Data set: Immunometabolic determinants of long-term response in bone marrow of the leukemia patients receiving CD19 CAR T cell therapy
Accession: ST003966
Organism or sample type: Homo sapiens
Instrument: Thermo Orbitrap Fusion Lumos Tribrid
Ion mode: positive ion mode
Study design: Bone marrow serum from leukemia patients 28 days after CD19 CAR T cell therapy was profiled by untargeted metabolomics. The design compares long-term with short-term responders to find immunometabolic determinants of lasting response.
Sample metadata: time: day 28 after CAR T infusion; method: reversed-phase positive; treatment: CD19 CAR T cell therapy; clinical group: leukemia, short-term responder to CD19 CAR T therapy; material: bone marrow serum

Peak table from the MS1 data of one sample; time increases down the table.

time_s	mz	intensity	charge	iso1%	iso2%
685	759.731	8.5e5	-	-	-
685	506.332	8.0e5	-	-	-
686	473.281	3.4e6	-	-	-
686	518.338	2.5e6	-	-	-
686	750.925	1.8e6	-	-	-
686	750.523	1.5e6	-	-	-
686	339.180	1.5e6	-	-	-
686	337.163	1.3e6	-	-	-
686	338.342	1.3e6	-	-	-
686	613.444	1.2e6	-	-	-
686	474.306	1.1e6	-	-	-
686	339.142	1.1e6	-	-	-
686	800.356	1.1e6	-	-	-
686	484.255	1.0e6	-	-	-
686	379.173	1.0e6	-	-	-
686	409.184	9.9e5	-	-	-
686	463.376	9.8e5	-	-	-
686	694.487	9.7e5	-	-	-
686	436.254	9.6e5	-	-	-
686	437.215	9.5e5	-	-	-
686	416.228	9.1e5	-	-	-
686	453.210	9.0e5	-	-	-
686	423.199	8.1e5	-	-	-
686	541.447	8.0e5	-	-	-
686	515.371	7.9e5	-	-	-
686	363.221	7.1e5	-	-	-
686	151.112	7.1e5	-	-	-
686	266.166	6.7e5	-	-	-
686	376.233	3.7e6	1	20	-
686	390.249	3.2e6	-	-	-
686	332.207	3.2e6	-	-	-
686	420.259	2.8e6	-	-	-
686	541.386	2.1e6	-	-	-
686	561.412	2.0e6	-	-	-
686	543.403	2.0e6	-	-	-
686	589.444	1.7e6	-	-	-
686	462.306	1.7e6	-	-	-
686	323.147	1.6e6	-	-	-
686	404.228	1.5e6	-	-	-
686	462.270	1.5e6	-	-	-
686	388.270	1.5e6	-	-	-
686	364.233	1.4e6	-	-	-
686	397.184	1.4e6	-	-	-
686	906.259	1.4e6	-	-	-
686	533.382	1.3e6	-	-	-
686	633.470	1.2e6	-	-	-
686	309.131	1.2e6	-	-	-
686	383.205	1.2e6	-	-	-
686	294.134	1.1e6	-	-	-
686	430.244	1.1e6	-	-	-
686	534.327	1.1e6	-	-	-
686	559.397	1.0e6	-	-	-
686	395.168	1.0e6	-	-	-
686	441.210	9.6e5	-	-	-
686	504.281	8.7e5	-	-	-
686	532.312	8.7e5	-	-	-
686	341.195	8.6e5	-	-	-
686	495.258	8.1e5	-	-	-
686	492.317	7.6e5	-	-	-
686	346.186	7.5e5	-	-	-
686	406.280	7.4e5	-	-	-
686	811.788	7.4e5	-	-	-
686	365.157	6.8e5	-	-	-
687	380.209	5.4e6	1	22	37
687	318.191	4.8e6	-	-	-
687	517.387	4.7e6	-	-	-
687	617.474	4.3e6	1	34	-
687	360.238	2.9e6	-	-	-
687	679.439	2.6e6	-	-	-
687	353.157	2.3e6	-	-	-
687	434.275	2.1e6	-	-	-
687	402.249	2.0e6	-	-	-
687	334.186	1.8e6	-	-	-
687	545.418	1.8e6	-	-	-
687	477.393	1.8e6	-	-	-
687	381.189	1.6e6	-	-	-
687	121.101	1.3e6	-	-	-
687	390.212	1.1e6	-	-	-
687	481.241	1.1e6	-	-	-
687	724.361	1.1e6	-	-	-
687	341.157	1.1e6	-	-	-
687	383.168	9.7e5	-	-	-
687	586.505	9.6e5	-	-	-
687	520.312	9.3e5	-	-	-
687	450.270	7.7e5	-	-	-
687	467.262	7.3e5	-	-	-
687	495.404	2.9e6	-	-	-
687	464.285	1.3e6	-	-	-
687	145.954	1.3e6	-	-	-
687	316.176	1.2e6	-	-	-
687	791.753	1.0e6	-	-	-
687	505.425	9.5e5	-	-	-
687	820.772	8.7e5	-	-	-
687	367.210	8.0e5	-	-	-
687	640.550	8.0e5	-	-	-
687	460.254	7.4e5	-	-	-
687	369.189	7.2e5	-	-	-
687	128.107	7.2e5	-	-	-
687	133.101	6.9e5	-	-	-
688	476.286	1.8e6	-	-	-
688	446.275	1.7e6	-	-	-
688	460.291	1.6e6	-	-	-
688	300.181	1.6e6	-	-	-
688	350.217	9.2e5	-	-	-
688	421.368	8.7e5	-	-	-
688	838.838	8.2e5	-	-	-
688	809.586	7.9e5	-	-	-
688	763.529	6.9e5	-	-	-
689	374.217	2.0e6	-	-	-
689	278.139	2.0e6	-	-	-
689	374.254	1.8e6	-	-	-
689	820.972	1.2e6	-	-	-
689	392.265	1.0e6	-	-	-
689	704.096	1.0e6	-	-	-
689	575.256	1.0e6	-	-	-
689	347.226	1.0e6	-	-	-
689	483.328	9.1e5	-	-	-
689	828.081	7.9e5	-	-	-
689	562.358	7.8e5	-	-	-
689	350.327	7.7e5	-	-	-
689	193.122	7.2e5	-	-	-
689	718.669	6.9e5	-	-	-
689	780.145	6.7e5	-	-	-
689	431.352	1.3e6	-	-	-
689	767.536	1.3e6	-	-	-
689	432.296	1.2e6	-	-	-
689	444.259	9.9e5	-	-	-
689	474.270	9.4e5	-	-	-
689	352.233	7.5e5	-	-	-
689	868.001	6.8e5	-	-	-
690	783.148	1.1e6	-	-	-
690	791.953	1.0e6	-	-	-
690	445.178	9.8e5	-	-	-
690	800.557	9.2e5	-	-	-
690	344.243	9.2e5	-	-	-
690	695.090	8.3e5	-	-	-
690	754.533	8.2e5	-	-	-
690	362.254	7.7e5	-	-	-
690	711.664	7.2e5	-	-	-
690	165.091	6.7e5	-	-	-
690	316.212	1.4e6	-	-	-
690	330.228	1.3e6	-	-	-
690	1000.287	1.2e6	-	-	-
690	742.321	1.1e6	-	-	-
690	686.485	8.6e5	-	-	-
690	780.344	7.8e5	-	-	-
691	812.167	1.1e6	-	-	-
691	680.478	1.0e6	-	-	-
691	829.978	7.6e5	-	-	-
691	809.364	7.5e5	-	-	-
691	333.210	6.9e5	-	-	-
691	482.324	3.0e6	-	-	-
691	805.819	1.1e6	-	-	-
691	816.823	9.4e5	-	-	-
691	821.171	8.3e5	-	-	-
691	483.257	7.7e5	-	-	-
691	239.149	6.7e5	-	-	-
692	249.148	3.1e6	-	-	-
692	178.286	2.5e6	-	-	-
692	468.441	2.3e6	1	30	-
692	423.384	2.0e6	-	-	-
692	523.436	2.0e6	-	-	-
692	387.775	1.8e6	-	-	-
692	341.305	1.5e6	-	-	-
692	733.515	1.4e6	-	-	-
692	190.999	1.4e6	-	-	-
692	744.724	1.1e6	-	-	-
692	114.091	9.0e5	-	-	-
692	455.226	8.7e5	-	-	-
692	677.478	8.4e5	-	-	-
692	181.122	6.8e5	-	-	-
692	711.500	1.0e6	-	-	-
692	745.123	7.8e5	-	-	-
692	744.521	7.4e5	-	-	-
692	770.937	7.2e5	-	-	-
692	234.149	6.8e5	-	-	-
693	791.554	1.6e6	2	54	-
693	715.503	1.4e6	-	-	-
693	762.534	1.3e6	-	-	-
693	610.184	1.3e6	-	-	-
693	823.573	1.3e6	-	-	-
693	773.941	1.1e6	-	-	-
693	667.185	9.9e5	-	-	-
693	736.014	8.8e5	-	-	-
693	816.573	8.8e5	-	-	-
693	1001.287	8.2e5	-	-	-
693	342.227	7.8e5	-	-	-
693	780.301	7.5e5	-	-	-
693	767.701	7.4e5	-	-	-
693	687.479	7.3e5	-	-	-
693	838.382	7.2e5	-	-	-
693	612.183	7.1e5	-	-	-
694	643.190	1.7e6	-	-	-
694	762.333	1.6e6	-	-	-
694	998.288	1.5e6	-	-	-
694	728.508	1.4e6	-	-	-
694	724.509	1.3e6	-	-	-
694	742.120	1.2e6	-	-	-
694	674.483	1.1e6	-	-	-
694	765.538	9.6e5	-	-	-
